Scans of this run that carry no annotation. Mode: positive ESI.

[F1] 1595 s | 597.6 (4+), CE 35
main peaks (above 15% of base peak): [721.1]
other peaks (below 15%): [200.1 511.9 580.0 628.4 683.4 715.2 718.5 762.1 767.2]

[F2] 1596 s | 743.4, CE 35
main peaks (above 15% of base peak): [255.1 272.1 320.1 436.2 699.5 725.6 726.6]
other peaks (below 15%): [337.1 355.0 368.4 385.4 454.2 472.3 681.4 707.4 708.4 713.5 724.9]

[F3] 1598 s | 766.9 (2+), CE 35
main peaks (above 15% of base peak): [749.7 758.3 1276.7]
other peaks (below 15%): [430.3 501.3 565.4 694.2 737.4 748.9 754.8 755.5 761.5 890.6 961.6 962.6 1090.6 1103.6 1277.8]

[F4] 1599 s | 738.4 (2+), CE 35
main peaks (above 15% of base peak): [359.2 376.2 489.3 588.3 590.7 608.3 716.6 719.6 720.5 721.2 830.5 958.8 970.6 987.6 1086.7 1100.5 1215.7 1228.5]

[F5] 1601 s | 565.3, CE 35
main peaks (above 15% of base peak): [175.2 268.2 286.2 530.4 547.3 548.3]
other peaks (below 15%): [225.1 226.0 235.2 252.1 263.0 269.3 391.2 505.7 514.3 529.7 531.4 556.1]

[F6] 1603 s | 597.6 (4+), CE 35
main peaks (above 15% of base peak): [721.1]
other peaks (below 15%): [200.1 511.9 628.4 683.4 715.1 718.5 762.1 767.3 855.5]

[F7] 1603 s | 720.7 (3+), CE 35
main peaks (above 15% of base peak): [430.3 505.1 554.4 628.4 629.4 645.0 766.6 767.3 830.7 866.1 866.7 954.5 1007.9 1008.6 1053.7]
other peaks (below 15%): [758.0 768.2 955.5]

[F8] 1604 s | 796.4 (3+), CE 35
main peaks (above 15% of base peak): [430.2 609.6 668.2 766.9 767.7 779.5 853.5 855.4 856.5 944.3 954.6 979.8 1053.6 1121.4]
other peaks (below 15%): [758.8 785.2 955.6 980.7]

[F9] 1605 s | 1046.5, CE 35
main peaks (above 15% of base peak): [802.5 913.5 931.6 1028.8 1029.7]
other peaks (below 15%): [715.5 784.6 985.6 1011.6 1027.9]

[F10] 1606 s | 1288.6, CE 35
main peaks (above 15% of base peak): [931.6 1270.6]
other peaks (below 15%): [802.5 913.5 1046.7 1159.7 1252.7 1253.8 1271.6]

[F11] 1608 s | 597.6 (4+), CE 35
main peaks (above 15% of base peak): [721.1]
other peaks (below 15%): [200.1 228.0 511.8 628.4 683.4 715.1 762.1 767.2 855.5]

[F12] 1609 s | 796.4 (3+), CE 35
main peaks (above 15% of base peak): [430.2 609.6 618.6 766.9 767.8 779.5 853.5 855.6 856.6 944.4 954.5 979.8 1053.7 1121.5]
other peaks (below 15%): [644.9 667.9 758.3 784.9]

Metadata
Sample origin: Homo sapiens
MS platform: Thermo LTQ XL
Fraction: gel slice F
Method: gel loaded with 2ug_Protein
Treatment: exercise on treadmill
Material: sweat
Run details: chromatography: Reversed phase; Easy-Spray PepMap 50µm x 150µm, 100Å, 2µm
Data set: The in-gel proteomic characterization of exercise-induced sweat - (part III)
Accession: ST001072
